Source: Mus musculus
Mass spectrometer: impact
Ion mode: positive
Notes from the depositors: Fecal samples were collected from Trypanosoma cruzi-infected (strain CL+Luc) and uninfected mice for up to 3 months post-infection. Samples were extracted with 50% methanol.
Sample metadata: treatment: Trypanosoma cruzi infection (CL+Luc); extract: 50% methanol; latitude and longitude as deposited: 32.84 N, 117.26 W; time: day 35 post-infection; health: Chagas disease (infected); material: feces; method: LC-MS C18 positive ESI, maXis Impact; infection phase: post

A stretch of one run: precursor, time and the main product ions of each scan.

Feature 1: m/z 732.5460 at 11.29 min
pico 117.095 intens. 100
pico 175.136 intens. 81
pico 419.261 intens. 74
pico 424.272 intens. 91
pico 438.288 intens. 77
pico 447.292 intens. 86
pico 453.291 intens. 78
pico 505.332 intens. 75
pico 511.336 intens. 81
pico 621.418 intens. 74

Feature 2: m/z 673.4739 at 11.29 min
pico 108.091 intens. 100
pico 115.080 intens. 58
pico 117.096 intens. 96
pico 157.125 intens. 63
pico 175.137 intens. 89
pico 233.178 intens. 61
pico 447.291 intens. 70
pico 505.334 intens. 56
pico 563.373 intens. 63
pico 621.415 intens. 66

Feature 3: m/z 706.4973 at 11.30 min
pico 409.266 intens. 21
pico 438.286 intens. 21
pico 621.413 intens. 20
pico 679.461 intens. 22
pico 686.801 intens. 100
pico 687.135 intens. 99
pico 687.470 intens. 58
pico 687.803 intens. 29
pico 703.222 intens. 23
pico 703.473 intens. 23

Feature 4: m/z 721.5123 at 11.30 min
pico 117.095 intens. 89
pico 175.136 intens. 93
pico 409.268 intens. 93
pico 431.279 intens. 84
pico 438.287 intens. 92
pico 447.292 intens. 100
pico 460.301 intens. 91
pico 467.309 intens. 86
pico 489.321 intens. 86
pico 621.415 intens. 93

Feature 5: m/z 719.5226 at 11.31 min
pico 117.095 intens. 100
pico 175.137 intens. 90
pico 431.280 intens. 68
pico 438.286 intens. 74
pico 447.291 intens. 72
pico 489.322 intens. 75
pico 496.330 intens. 68
pico 505.336 intens. 67
pico 621.417 intens. 71
pico 679.461 intens. 85

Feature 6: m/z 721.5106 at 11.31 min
pico 117.095 intens. 100
pico 389.252 intens. 75
pico 409.269 intens. 71
pico 431.279 intens. 72
pico 438.288 intens. 84
pico 447.291 intens. 73
pico 460.301 intens. 84
pico 489.320 intens. 90
pico 505.332 intens. 73
pico 621.415 intens. 73

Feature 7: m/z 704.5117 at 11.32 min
pico 389.251 intens. 25
pico 438.288 intens. 25
pico 447.293 intens. 30
pico 621.417 intens. 23
pico 686.803 intens. 29
pico 687.139 intens. 27
pico 701.476 intens. 100
pico 701.813 intens. 98
pico 702.145 intens. 75
pico 702.477 intens. 40

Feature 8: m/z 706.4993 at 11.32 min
pico 438.287 intens. 49
pico 447.292 intens. 47
pico 467.309 intens. 45
pico 496.329 intens. 40
pico 505.334 intens. 45
pico 621.420 intens. 41
pico 679.457 intens. 43
pico 686.802 intens. 100
pico 687.134 intens. 97
pico 687.472 intens. 60

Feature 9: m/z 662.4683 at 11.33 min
pico 87.049 intens. 62
pico 117.095 intens. 100
pico 175.138 intens. 93
pico 389.244 intens. 57
pico 410.253 intens. 57
pico 439.283 intens. 59
pico 475.303 intens. 56
pico 497.324 intens. 59
pico 519.331 intens. 61
pico 563.364 intens. 61

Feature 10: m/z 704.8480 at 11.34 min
pico 438.288 intens. 41
pico 447.293 intens. 52
pico 505.334 intens. 48
pico 563.374 intens. 42
pico 621.420 intens. 44
pico 679.459 intens. 50
pico 686.803 intens. 41
pico 701.473 intens. 56
pico 701.812 intens. 100
pico 702.144 intens. 60

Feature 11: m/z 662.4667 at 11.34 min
pico 117.095 intens. 100
pico 133.091 intens. 48
pico 175.137 intens. 77
pico 389.234 intens. 48
pico 405.246 intens. 48
pico 475.305 intens. 51
pico 541.346 intens. 48
pico 548.357 intens. 48
pico 591.394 intens. 55
pico 659.934 intens. 54

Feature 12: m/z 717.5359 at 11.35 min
pico 117.095 intens. 100
pico 175.136 intens. 67
pico 402.261 intens. 68
pico 433.279 intens. 77
pico 438.288 intens. 70
pico 447.293 intens. 84
pico 460.299 intens. 73
pico 467.309 intens. 66
pico 489.321 intens. 76
pico 679.457 intens. 74

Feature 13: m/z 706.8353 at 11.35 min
pico 389.251 intens. 76
pico 409.268 intens. 100
pico 438.288 intens. 95
pico 447.291 intens. 86
pico 467.309 intens. 91
pico 563.375 intens. 77
pico 621.416 intens. 77
pico 679.457 intens. 81
pico 686.800 intens. 81
pico 687.138 intens. 86

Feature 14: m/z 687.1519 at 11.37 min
pico 389.250 intens. 88
pico 409.266 intens. 87
pico 438.290 intens. 87
pico 447.292 intens. 95
pico 467.310 intens. 77
pico 496.330 intens. 87
pico 505.334 intens. 94
pico 563.375 intens. 76
pico 621.417 intens. 82
pico 679.458 intens. 100

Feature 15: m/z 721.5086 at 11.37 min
pico 117.095 intens. 100
pico 409.268 intens. 81
pico 431.279 intens. 81
pico 433.277 intens. 86
pico 438.289 intens. 95
pico 447.294 intens. 97
pico 460.301 intens. 98
pico 467.308 intens. 98
pico 489.322 intens. 95
pico 505.334 intens. 82

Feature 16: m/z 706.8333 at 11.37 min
pico 389.252 intens. 74
pico 409.266 intens. 96
pico 438.289 intens. 99
pico 447.294 intens. 100
pico 467.309 intens. 80
pico 496.330 intens. 84
pico 505.334 intens. 74
pico 563.375 intens. 65
pico 621.416 intens. 73
pico 679.457 intens. 79

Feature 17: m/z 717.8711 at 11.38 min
pico 117.096 intens. 100
pico 175.136 intens. 71
pico 409.268 intens. 67
pico 431.279 intens. 78
pico 433.278 intens. 79
pico 438.289 intens. 82
pico 447.293 intens. 81
pico 460.301 intens. 81
pico 467.308 intens. 74
pico 489.322 intens. 91

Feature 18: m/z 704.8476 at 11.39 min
pico 117.096 intens. 65
pico 389.253 intens. 63
pico 438.289 intens. 81
pico 447.293 intens. 100
pico 467.308 intens. 75
pico 496.331 intens. 63
pico 505.333 intens. 81
pico 563.374 intens. 63
pico 621.417 intens. 70
pico 679.458 intens. 80

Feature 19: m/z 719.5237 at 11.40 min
pico 117.095 intens. 100
pico 175.136 intens. 67
pico 409.269 intens. 60
pico 433.277 intens. 67
pico 447.293 intens. 91
pico 460.301 intens. 67
pico 491.317 intens. 62
pico 505.334 intens. 71
pico 621.416 intens. 69
pico 679.458 intens. 73

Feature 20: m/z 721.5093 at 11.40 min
pico 402.261 intens. 78
pico 409.268 intens. 89
pico 431.280 intens. 100
pico 438.290 intens. 95
pico 447.292 intens. 86
pico 460.302 intens. 80
pico 467.309 intens. 78
pico 489.323 intens. 78
pico 505.335 intens. 73
pico 679.458 intens. 77

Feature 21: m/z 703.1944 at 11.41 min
pico 389.252 intens. 66
pico 409.268 intens. 82
pico 438.288 intens. 87
pico 447.292 intens. 92
pico 467.309 intens. 100
pico 496.331 intens. 72
pico 505.335 intens. 66
pico 563.374 intens. 64
pico 621.417 intens. 74
pico 679.459 intens. 84

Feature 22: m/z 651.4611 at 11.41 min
pico 89.066 intens. 75
pico 117.095 intens. 100
pico 175.137 intens. 68
pico 396.246 intens. 71
pico 460.299 intens. 66
pico 467.310 intens. 68
pico 468.305 intens. 59
pico 533.348 intens. 97
pico 562.375 intens. 70
pico 649.432 intens. 78

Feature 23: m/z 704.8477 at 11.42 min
pico 117.096 intens. 73
pico 389.252 intens. 69
pico 409.268 intens. 77
pico 438.288 intens. 79
pico 447.293 intens. 100
pico 467.310 intens. 78
pico 505.334 intens. 94
pico 563.375 intens. 89
pico 621.418 intens. 82
pico 679.459 intens. 95

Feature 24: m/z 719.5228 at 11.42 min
pico 117.096 intens. 100
pico 175.136 intens. 75
pico 389.251 intens. 80
pico 431.281 intens. 74
pico 433.276 intens. 75
pico 447.292 intens. 89
pico 489.320 intens. 74
pico 563.378 intens. 79
pico 621.416 intens. 75
pico 665.444 intens. 77

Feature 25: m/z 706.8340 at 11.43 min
pico 380.247 intens. 72
pico 389.251 intens. 81
pico 409.268 intens. 89
pico 438.288 intens. 100
pico 447.293 intens. 93
pico 467.309 intens. 91
pico 496.328 intens. 81
pico 505.335 intens. 76
pico 621.417 intens. 81
pico 679.458 intens. 90

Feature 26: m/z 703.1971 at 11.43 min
pico 389.251 intens. 81
pico 409.269 intens. 88
pico 438.288 intens. 100
pico 447.293 intens. 94
pico 467.308 intens. 89
pico 496.331 intens. 88
pico 505.333 intens. 88
pico 563.375 intens. 71
pico 621.417 intens. 89
pico 679.458 intens. 92

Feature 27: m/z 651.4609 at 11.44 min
pico 117.094 intens. 100
pico 133.090 intens. 71
pico 175.139 intens. 78
pico 388.243 intens. 55
pico 389.246 intens. 55
pico 446.288 intens. 54
pico 447.289 intens. 59
pico 468.298 intens. 62
pico 489.327 intens. 60
pico 504.327 intens. 54

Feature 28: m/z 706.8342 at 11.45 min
pico 389.251 intens. 70
pico 409.268 intens. 100
pico 438.289 intens. 99
pico 447.293 intens. 89
pico 467.309 intens. 94
pico 496.331 intens. 77
pico 505.334 intens. 73
pico 563.376 intens. 70
pico 621.416 intens. 76
pico 679.457 intens. 81

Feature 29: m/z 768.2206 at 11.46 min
pico 117.095 intens. 100
pico 157.126 intens. 57
pico 175.137 intens. 67
pico 233.178 intens. 55
pico 446.289 intens. 50
pico 447.295 intens. 60
pico 475.307 intens. 52
pico 505.337 intens. 51
pico 721.488 intens. 51
pico 737.500 intens. 53

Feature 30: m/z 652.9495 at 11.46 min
pico 117.096 intens. 77
pico 175.138 intens. 72
pico 409.267 intens. 95
pico 431.280 intens. 77
pico 447.285 intens. 100
pico 467.310 intens. 87
pico 496.332 intens. 86
pico 518.341 intens. 94
pico 525.354 intens. 78
pico 625.380 intens. 69

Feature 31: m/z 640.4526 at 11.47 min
pico 87.049 intens. 71
pico 117.096 intens. 98
pico 133.089 intens. 91
pico 175.137 intens. 96
pico 381.241 intens. 73
pico 409.271 intens. 79
pico 431.281 intens. 80
pico 461.288 intens. 79
pico 489.321 intens. 72
pico 505.329 intens. 100

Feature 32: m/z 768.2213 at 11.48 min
pico 117.096 intens. 100
pico 157.125 intens. 61
pico 175.136 intens. 80
pico 389.252 intens. 59
pico 438.289 intens. 56
pico 447.291 intens. 71
pico 467.311 intens. 55
pico 504.327 intens. 58
pico 505.332 intens. 73
pico 679.460 intens. 64

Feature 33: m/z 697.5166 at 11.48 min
pico 117.096 intens. 100
pico 175.136 intens. 91
pico 380.247 intens. 67
pico 389.254 intens. 74
pico 409.268 intens. 84
pico 438.286 intens. 75
pico 447.294 intens. 87
pico 467.307 intens. 81
pico 505.333 intens. 79
pico 621.415 intens. 74

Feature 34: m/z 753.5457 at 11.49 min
pico 117.095 intens. 100
pico 175.136 intens. 77
pico 447.292 intens. 64
pico 482.317 intens. 58
pico 679.464 intens. 58
pico 706.151 intens. 92
pico 706.485 intens. 97
pico 706.822 intens. 74
pico 737.501 intens. 56
pico 750.508 intens. 81

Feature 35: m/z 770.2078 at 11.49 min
pico 117.096 intens. 92
pico 417.265 intens. 65
pico 446.287 intens. 80
pico 447.294 intens. 90
pico 467.310 intens. 77
pico 475.309 intens. 75
pico 504.329 intens. 82
pico 505.334 intens. 71
pico 533.349 intens. 100
pico 737.498 intens. 66

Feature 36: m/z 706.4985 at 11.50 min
pico 389.252 intens. 74
pico 409.268 intens. 86
pico 438.288 intens. 95
pico 447.293 intens. 100
pico 467.310 intens. 95
pico 496.330 intens. 83
pico 505.334 intens. 76
pico 563.376 intens. 74
pico 621.417 intens. 82
pico 679.459 intens. 96

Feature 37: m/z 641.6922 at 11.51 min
pico 133.090 intens. 68
pico 380.247 intens. 58
pico 402.259 intens. 61
pico 431.279 intens. 61
pico 447.288 intens. 81
pico 496.328 intens. 100
pico 505.333 intens. 64
pico 518.345 intens. 71
pico 534.340 intens. 57
pico 563.370 intens. 57

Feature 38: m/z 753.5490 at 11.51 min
pico 117.096 intens. 80
pico 175.137 intens. 65
pico 453.293 intens. 57
pico 467.311 intens. 46
pico 679.459 intens. 45
pico 706.152 intens. 70
pico 706.488 intens. 100
pico 706.819 intens. 50
pico 709.473 intens. 44
pico 737.496 intens. 42

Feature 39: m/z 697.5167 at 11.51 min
pico 117.095 intens. 100
pico 175.137 intens. 78
pico 389.251 intens. 69
pico 438.288 intens. 87
pico 447.292 intens. 96
pico 467.312 intens. 68
pico 496.329 intens. 71
pico 505.333 intens. 87
pico 563.375 intens. 73
pico 621.418 intens. 57

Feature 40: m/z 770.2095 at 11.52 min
pico 389.253 intens. 67
pico 417.264 intens. 92
pico 446.288 intens. 68
pico 447.292 intens. 100
pico 467.307 intens. 77
pico 475.309 intens. 86
pico 504.327 intens. 72
pico 621.415 intens. 79
pico 679.457 intens. 79
pico 737.499 intens. 79

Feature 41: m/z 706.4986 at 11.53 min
pico 389.252 intens. 78
pico 409.268 intens. 88
pico 438.289 intens. 92
pico 447.293 intens. 98
pico 467.310 intens. 100
pico 496.330 intens. 90
pico 505.334 intens. 80
pico 563.376 intens. 72
pico 621.418 intens. 82
pico 679.459 intens. 95

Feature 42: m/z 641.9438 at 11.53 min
pico 117.097 intens. 61
pico 389.247 intens. 56
pico 409.271 intens. 67
pico 447.287 intens. 74
pico 460.300 intens. 48
pico 496.333 intens. 57
pico 505.318 intens. 52
pico 563.371 intens. 60
pico 621.403 intens. 53
pico 640.410 intens. 100

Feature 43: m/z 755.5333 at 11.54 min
pico 117.095 intens. 73
pico 395.255 intens. 79
pico 424.271 intens. 74
pico 438.290 intens. 74
pico 447.294 intens. 85
pico 453.295 intens. 87
pico 467.312 intens. 69
pico 505.334 intens. 69
pico 706.486 intens. 100
pico 706.818 intens. 73

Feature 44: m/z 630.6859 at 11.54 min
pico 133.092 intens. 75
pico 409.269 intens. 67
pico 424.273 intens. 70
pico 467.313 intens. 100
pico 489.326 intens. 79
pico 525.854 intens. 68
pico 533.341 intens. 62
pico 547.360 intens. 72
pico 555.373 intens. 73
pico 576.386 intens. 61

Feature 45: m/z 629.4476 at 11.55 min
pico 117.096 intens. 77
pico 371.243 intens. 50
pico 402.261 intens. 100
pico 438.292 intens. 58
pico 447.296 intens. 57
pico 489.317 intens. 64
pico 496.331 intens. 50
pico 518.348 intens. 54
pico 525.348 intens. 66
pico 627.410 intens. 55

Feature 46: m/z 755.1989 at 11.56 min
pico 117.095 intens. 100
pico 157.126 intens. 85
pico 424.274 intens. 95
pico 447.294 intens. 85
pico 453.294 intens. 93
pico 482.316 intens. 84
pico 496.330 intens. 80
pico 706.151 intens. 99
pico 706.485 intens. 80
pico 737.497 intens. 86

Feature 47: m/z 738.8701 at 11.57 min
pico 117.095 intens. 100
pico 175.136 intens. 84
pico 431.283 intens. 67
pico 447.294 intens. 81
pico 467.307 intens. 71
pico 547.363 intens. 67
pico 563.377 intens. 67
pico 679.466 intens. 62
pico 735.500 intens. 84
pico 735.835 intens. 75

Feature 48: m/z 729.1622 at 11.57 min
pico 706.149 intens. 86
pico 706.485 intens. 89
pico 706.821 intens. 58
pico 707.155 intens. 32
pico 707.490 intens. 17
pico 725.493 intens. 58
pico 725.831 intens. 100
pico 726.165 intens. 74
pico 726.502 intens. 34
pico 726.833 intens. 18

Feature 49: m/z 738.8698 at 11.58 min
pico 117.096 intens. 100
pico 157.125 intens. 62
pico 175.137 intens. 83
pico 438.291 intens. 67
pico 447.295 intens. 84
pico 460.305 intens. 61
pico 467.310 intens. 63
pico 489.325 intens. 60
pico 563.376 intens. 70
pico 679.460 intens. 76

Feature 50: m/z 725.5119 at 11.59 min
pico 409.270 intens. 20
pico 438.289 intens. 26
pico 447.291 intens. 22
pico 467.314 intens. 20
pico 621.420 intens. 20
pico 706.150 intens. 87
pico 706.484 intens. 100
pico 706.819 intens. 54
pico 707.153 intens. 20
pico 721.829 intens. 29

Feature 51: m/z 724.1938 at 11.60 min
pico 438.289 intens. 13
pico 447.293 intens. 15
pico 706.149 intens. 42
pico 706.484 intens. 35
pico 706.820 intens. 18
pico 720.825 intens. 55
pico 721.160 intens. 100
pico 721.494 intens. 66
pico 721.831 intens. 34
pico 722.163 intens. 13

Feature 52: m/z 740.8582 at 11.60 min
pico 402.263 intens. 81
pico 409.269 intens. 73
pico 433.280 intens. 77
pico 438.288 intens. 100
pico 447.293 intens. 77
pico 460.306 intens. 72
pico 467.312 intens. 79
pico 489.322 intens. 73
pico 496.332 intens. 84
pico 737.496 intens. 88

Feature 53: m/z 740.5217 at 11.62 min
pico 389.251 intens. 73
pico 409.270 intens. 77
pico 433.278 intens. 73
pico 438.290 intens. 100
pico 447.294 intens. 73
pico 460.303 intens. 78
pico 467.311 intens. 95
pico 489.323 intens. 89
pico 621.418 intens. 70
pico 737.498 intens. 86

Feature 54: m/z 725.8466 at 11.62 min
pico 409.269 intens. 40
pico 438.289 intens. 54
pico 447.294 intens. 45
pico 467.310 intens. 41
pico 496.330 intens. 42
pico 525.352 intens. 38
pico 679.459 intens. 43
pico 706.151 intens. 93
pico 706.485 intens. 100
pico 706.820 intens. 60

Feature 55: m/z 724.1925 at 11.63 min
pico 117.096 intens. 35
pico 447.294 intens. 43
pico 496.332 intens. 32
pico 679.460 intens. 38
pico 706.148 intens. 52
pico 706.485 intens. 62
pico 720.827 intens. 56
pico 721.161 intens. 100
pico 721.495 intens. 57
pico 721.828 intens. 40

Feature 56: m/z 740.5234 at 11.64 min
pico 117.096 intens. 100
pico 402.262 intens. 86
pico 431.283 intens. 95
pico 438.290 intens. 84
pico 447.292 intens. 67
pico 460.302 intens. 81
pico 489.325 intens. 83
pico 679.460 intens. 67
pico 723.487 intens. 70
pico 737.501 intens. 76

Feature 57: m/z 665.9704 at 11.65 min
pico 158.970 intens. 62
pico 175.136 intens. 69
pico 226.953 intens. 79
pico 447.284 intens. 51
pico 467.308 intens. 58
pico 475.305 intens. 61
pico 504.332 intens. 61
pico 525.357 intens. 59
pico 663.445 intens. 100
pico 663.695 intens. 83

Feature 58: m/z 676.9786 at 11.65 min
pico 117.095 intens. 100
pico 133.093 intens. 70
pico 157.127 intens. 84
pico 175.137 intens. 90
pico 381.242 intens. 72
pico 446.289 intens. 72
pico 461.289 intens. 65
pico 505.326 intens. 69
pico 525.357 intens. 63
pico 584.386 intens. 63

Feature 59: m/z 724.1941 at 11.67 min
pico 389.253 intens. 81
pico 409.267 intens. 80
pico 438.289 intens. 98
pico 447.294 intens. 100
pico 467.310 intens. 96
pico 505.334 intens. 92
pico 525.352 intens. 82
pico 563.378 intens. 75
pico 621.420 intens. 88
pico 679.458 intens. 86

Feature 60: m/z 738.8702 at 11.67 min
pico 117.096 intens. 100
pico 433.280 intens. 74
pico 447.293 intens. 77
pico 460.302 intens. 88
pico 467.310 intens. 91
pico 489.322 intens. 77
pico 505.334 intens. 89
pico 621.420 intens. 79
pico 679.459 intens. 84
pico 723.486 intens. 83

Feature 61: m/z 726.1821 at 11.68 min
pico 389.252 intens. 70
pico 409.269 intens. 93
pico 438.289 intens. 96
pico 447.293 intens. 83
pico 467.311 intens. 96
pico 496.331 intens. 100
pico 505.335 intens. 68
pico 525.352 intens. 76
pico 621.418 intens. 78
pico 679.459 intens. 69

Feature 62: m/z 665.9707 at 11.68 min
pico 99.085 intens. 63
pico 117.095 intens. 100
pico 157.127 intens. 97
pico 409.270 intens. 64
pico 424.273 intens. 66
pico 438.294 intens. 63
pico 525.347 intens. 66
pico 554.373 intens. 77
pico 562.373 intens. 66
pico 663.438 intens. 69

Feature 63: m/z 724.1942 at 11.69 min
pico 117.096 intens. 73
pico 389.253 intens. 76
pico 438.290 intens. 100
pico 447.294 intens. 98
pico 467.311 intens. 93
pico 496.331 intens. 84
pico 505.336 intens. 93
pico 525.351 intens. 72
pico 563.376 intens. 69
pico 679.459 intens. 92

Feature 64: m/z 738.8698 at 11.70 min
pico 117.096 intens. 100
pico 375.236 intens. 54
pico 438.289 intens. 59
pico 447.295 intens. 67
pico 460.302 intens. 74
pico 467.311 intens. 56
pico 489.323 intens. 56
pico 496.330 intens. 58
pico 621.417 intens. 54
pico 679.459 intens. 59

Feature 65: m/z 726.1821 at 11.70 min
pico 380.249 intens. 67
pico 409.270 intens. 78
pico 438.289 intens. 100
pico 447.295 intens. 96
pico 467.312 intens. 96
pico 496.333 intens. 79
pico 505.337 intens. 65
pico 525.351 intens. 73
pico 621.419 intens. 64
pico 679.461 intens. 77

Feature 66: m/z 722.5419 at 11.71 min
pico 409.271 intens. 94
pico 438.291 intens. 86
pico 447.293 intens. 90
pico 467.310 intens. 100
pico 496.332 intens. 82
pico 505.335 intens. 76
pico 525.354 intens. 70
pico 563.377 intens. 71
pico 621.419 intens. 73
pico 679.459 intens. 93

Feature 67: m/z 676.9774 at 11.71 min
pico 117.097 intens. 77
pico 175.137 intens. 77
pico 438.290 intens. 100
pico 447.291 intens. 70
pico 489.323 intens. 80
pico 518.347 intens. 69
pico 547.365 intens. 70
pico 554.372 intens. 77
pico 583.397 intens. 75
pico 621.424 intens. 70

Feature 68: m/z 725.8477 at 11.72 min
pico 389.253 intens. 73
pico 409.269 intens. 93
pico 438.291 intens. 98
pico 447.295 intens. 90
pico 467.311 intens. 100
pico 496.333 intens. 83
pico 505.336 intens. 72
pico 525.353 intens. 71
pico 621.420 intens. 82
pico 679.461 intens. 77

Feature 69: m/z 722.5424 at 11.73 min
pico 409.269 intens. 73
pico 438.291 intens. 100
pico 447.295 intens. 82
pico 467.311 intens. 85
pico 496.332 intens. 77
pico 505.336 intens. 70
pico 525.352 intens. 61
pico 563.376 intens. 65
pico 621.419 intens. 64
pico 679.462 intens. 73

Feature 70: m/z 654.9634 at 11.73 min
pico 117.096 intens. 84
pico 352.221 intens. 63
pico 475.311 intens. 60
pico 511.342 intens. 68
pico 533.351 intens. 60
pico 540.356 intens. 73
pico 569.382 intens. 65
pico 606.400 intens. 61
pico 652.439 intens. 89
pico 652.683 intens. 100

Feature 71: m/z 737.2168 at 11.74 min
pico 117.096 intens. 97
pico 380.249 intens. 74
pico 402.261 intens. 81
pico 409.270 intens. 99
pico 431.281 intens. 100
pico 438.290 intens. 95
pico 447.292 intens. 78
pico 460.302 intens. 92
pico 467.313 intens. 82
pico 489.324 intens. 86

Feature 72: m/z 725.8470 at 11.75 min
pico 380.247 intens. 60
pico 409.269 intens. 87
pico 438.291 intens. 100
pico 447.294 intens. 83
pico 467.312 intens. 83
pico 496.333 intens. 86
pico 505.336 intens. 71
pico 525.352 intens. 70
pico 621.419 intens. 70
pico 679.462 intens. 75

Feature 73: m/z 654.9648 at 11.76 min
pico 117.096 intens. 100
pico 402.262 intens. 55
pico 453.301 intens. 58
pico 454.290 intens. 56
pico 504.332 intens. 55
pico 519.337 intens. 59
pico 533.351 intens. 56
pico 563.371 intens. 47
pico 621.405 intens. 46
pico 652.439 intens. 49

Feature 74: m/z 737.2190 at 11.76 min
pico 117.096 intens. 98
pico 175.137 intens. 89
pico 389.254 intens. 78
pico 409.271 intens. 76
pico 431.281 intens. 85
pico 433.279 intens. 73
pico 438.292 intens. 83
pico 460.301 intens. 100
pico 467.310 intens. 95
pico 489.323 intens. 76

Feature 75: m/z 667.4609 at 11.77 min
pico 117.097 intens. 58
pico 389.253 intens. 56
pico 409.269 intens. 48
pico 438.290 intens. 69
pico 467.311 intens. 62
pico 496.329 intens. 61
pico 518.343 intens. 44
pico 525.351 intens. 54
pico 554.374 intens. 69
pico 665.956 intens. 100

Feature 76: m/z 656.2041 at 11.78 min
pico 99.087 intens. 74
pico 424.278 intens. 60
pico 467.811 intens. 57
pico 475.317 intens. 62
pico 482.316 intens. 57
pico 505.332 intens. 83
pico 511.340 intens. 93
pico 519.337 intens. 71
pico 525.350 intens. 100
pico 540.355 intens. 69

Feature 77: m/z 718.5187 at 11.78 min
pico 117.096 intens. 92
pico 175.137 intens. 71
pico 389.255 intens. 64
pico 409.269 intens. 63
pico 447.296 intens. 100
pico 467.312 intens. 70
pico 505.335 intens. 81
pico 563.380 intens. 63
pico 621.419 intens. 75
pico 679.462 intens. 76

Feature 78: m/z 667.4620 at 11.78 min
pico 117.097 intens. 69
pico 226.957 intens. 62
pico 389.253 intens. 55
pico 438.291 intens. 60
pico 447.288 intens. 54
pico 460.310 intens. 53
pico 467.311 intens. 78
pico 525.356 intens. 74
pico 554.374 intens. 75
pico 665.959 intens. 100

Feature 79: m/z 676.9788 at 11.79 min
pico 117.096 intens. 98
pico 438.294 intens. 92
pico 447.293 intens. 88
pico 467.310 intens. 85
pico 496.337 intens. 78
pico 497.332 intens. 78
pico 525.350 intens. 87
pico 547.370 intens. 97
pico 554.376 intens. 76
pico 656.442 intens. 100

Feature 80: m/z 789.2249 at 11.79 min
pico 117.096 intens. 100
pico 175.139 intens. 83
pico 389.253 intens. 77
pico 409.271 intens. 74
pico 446.286 intens. 83
pico 475.298 intens. 64
pico 725.501 intens. 64
pico 725.834 intens. 64
pico 740.178 intens. 71
pico 740.509 intens. 68

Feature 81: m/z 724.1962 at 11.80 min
pico 117.096 intens. 68
pico 409.270 intens. 85
pico 438.291 intens. 82
pico 447.296 intens. 99
pico 467.313 intens. 100
pico 496.334 intens. 76
pico 505.337 intens. 74
pico 563.378 intens. 74
pico 621.420 intens. 75
pico 679.462 intens. 88

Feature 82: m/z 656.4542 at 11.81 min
pico 117.098 intens. 67
pico 380.247 intens. 56
pico 409.271 intens. 75
pico 438.293 intens. 59
pico 467.314 intens. 100
pico 496.334 intens. 60
pico 505.332 intens. 55
pico 525.348 intens. 52
pico 525.851 intens. 52
pico 583.395 intens. 53

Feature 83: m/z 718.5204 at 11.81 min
pico 117.096 intens. 78
pico 175.137 intens. 79
pico 409.273 intens. 72
pico 438.290 intens. 86
pico 447.296 intens. 100
pico 467.311 intens. 74
pico 505.337 intens. 80
pico 563.380 intens. 81
pico 621.420 intens. 73
pico 679.462 intens. 81

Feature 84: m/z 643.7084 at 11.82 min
pico 417.268 intens. 55
pico 438.288 intens. 52
pico 439.278 intens. 63
pico 447.298 intens. 48
pico 475.312 intens. 51
pico 489.321 intens. 48
pico 511.341 intens. 84
pico 555.363 intens. 51
pico 640.411 intens. 100
pico 640.917 intens. 76

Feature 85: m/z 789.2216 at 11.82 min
pico 117.097 intens. 94
pico 175.136 intens. 75
pico 186.129 intens. 64
pico 438.290 intens. 78
pico 475.311 intens. 100
pico 563.379 intens. 75
pico 679.458 intens. 69
pico 725.503 intens. 68
pico 740.177 intens. 65
pico 740.506 intens. 69

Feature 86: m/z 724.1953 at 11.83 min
pico 117.096 intens. 66
pico 409.271 intens. 76
pico 438.290 intens. 90
pico 447.295 intens. 89
pico 467.312 intens. 100
pico 496.333 intens. 76
pico 505.337 intens. 84
pico 563.378 intens. 74
pico 621.419 intens. 83
pico 679.462 intens. 88

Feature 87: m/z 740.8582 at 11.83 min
pico 117.095 intens. 89
pico 402.264 intens. 75
pico 409.273 intens. 95
pico 431.283 intens. 87
pico 438.292 intens. 92
pico 447.294 intens. 80
pico 467.310 intens. 100
pico 496.332 intens. 99
pico 679.459 intens. 85
pico 737.504 intens. 94

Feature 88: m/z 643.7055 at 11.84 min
pico 117.095 intens. 67
pico 410.258 intens. 73
pico 424.276 intens. 92
pico 438.293 intens. 90
pico 511.339 intens. 85
pico 526.344 intens. 74
pico 541.356 intens. 68
pico 640.406 intens. 90
pico 640.916 intens. 100
pico 641.420 intens. 84

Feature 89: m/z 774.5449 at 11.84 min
pico 175.137 intens. 33
pico 424.275 intens. 30
pico 438.293 intens. 38
pico 447.298 intens. 32
pico 467.309 intens. 35
pico 482.318 intens. 44
pico 496.335 intens. 31
pico 725.501 intens. 65
pico 725.836 intens. 100
pico 726.169 intens. 68

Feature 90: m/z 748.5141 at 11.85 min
pico 725.500 intens. 100
pico 725.835 intens. 99
pico 726.170 intens. 74
pico 726.504 intens. 38
pico 726.837 intens. 14
pico 744.846 intens. 44
pico 745.182 intens. 50
pico 745.516 intens. 39
pico 745.851 intens. 22
pico 746.183 intens. 7

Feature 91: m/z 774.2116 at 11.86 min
pico 117.097 intens. 63
pico 409.271 intens. 40
pico 453.297 intens. 45
pico 467.310 intens. 44
pico 482.317 intens. 41
pico 525.353 intens. 49
pico 725.499 intens. 75
pico 725.832 intens. 100
pico 726.165 intens. 64
pico 737.502 intens. 48

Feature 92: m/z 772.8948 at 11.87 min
pico 117.097 intens. 74
pico 175.137 intens. 50
pico 395.255 intens. 45
pico 438.291 intens. 51
pico 447.297 intens. 47
pico 467.319 intens. 65
pico 482.317 intens. 49
pico 725.502 intens. 100
pico 725.833 intens. 94
pico 726.172 intens. 82

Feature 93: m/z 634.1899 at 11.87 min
pico 226.955 intens. 100
pico 373.241 intens. 41
pico 438.293 intens. 58
pico 446.295 intens. 45
pico 461.294 intens. 39
pico 482.318 intens. 41
pico 496.335 intens. 42
pico 525.361 intens. 44
pico 563.376 intens. 43
pico 632.430 intens. 41

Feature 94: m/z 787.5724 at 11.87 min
pico 117.095 intens. 100
pico 175.138 intens. 85
pico 405.245 intens. 70
pico 417.264 intens. 70
pico 446.288 intens. 83
pico 496.333 intens. 64
pico 504.332 intens. 92
pico 637.416 intens. 68
pico 679.470 intens. 70
pico 737.506 intens. 93

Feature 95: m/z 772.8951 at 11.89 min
pico 117.096 intens. 91
pico 453.299 intens. 75
pico 467.311 intens. 57
pico 482.317 intens. 59
pico 511.341 intens. 70
pico 709.474 intens. 65
pico 725.502 intens. 100
pico 725.840 intens. 89
pico 726.170 intens. 90
pico 737.501 intens. 66

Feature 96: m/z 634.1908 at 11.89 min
pico 158.969 intens. 100
pico 389.259 intens. 54
pico 409.267 intens. 50
pico 417.272 intens. 53
pico 431.279 intens. 80
pico 438.292 intens. 51
pico 453.298 intens. 55
pico 547.362 intens. 54
pico 554.375 intens. 57
pico 577.389 intens. 53

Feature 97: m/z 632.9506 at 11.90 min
pico 133.090 intens. 53
pico 158.969 intens. 77
pico 226.956 intens. 81
pico 389.258 intens. 55
pico 402.263 intens. 49
pico 438.288 intens. 63
pico 496.335 intens. 95
pico 533.355 intens. 52
pico 554.370 intens. 67
pico 631.406 intens. 100

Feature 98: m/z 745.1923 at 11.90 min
pico 409.268 intens. 14
pico 438.290 intens. 21
pico 447.295 intens. 15
pico 467.312 intens. 16
pico 505.333 intens. 12
pico 725.501 intens. 98
pico 725.835 intens. 100
pico 726.170 intens. 75
pico 726.504 intens. 26
pico 737.505 intens. 13

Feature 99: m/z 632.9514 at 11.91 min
pico 158.967 intens. 44
pico 175.138 intens. 48
pico 226.957 intens. 100
pico 467.314 intens. 57
pico 475.307 intens. 57
pico 496.333 intens. 54
pico 525.355 intens. 44
pico 554.373 intens. 60
pico 621.422 intens. 57
pico 631.411 intens. 65

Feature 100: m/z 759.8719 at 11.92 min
pico 117.095 intens. 78
pico 431.283 intens. 77
pico 438.291 intens. 100
pico 447.295 intens. 90
pico 460.306 intens. 84
pico 467.309 intens. 90
pico 489.323 intens. 77
pico 496.335 intens. 86
pico 621.421 intens. 89
pico 737.505 intens. 87
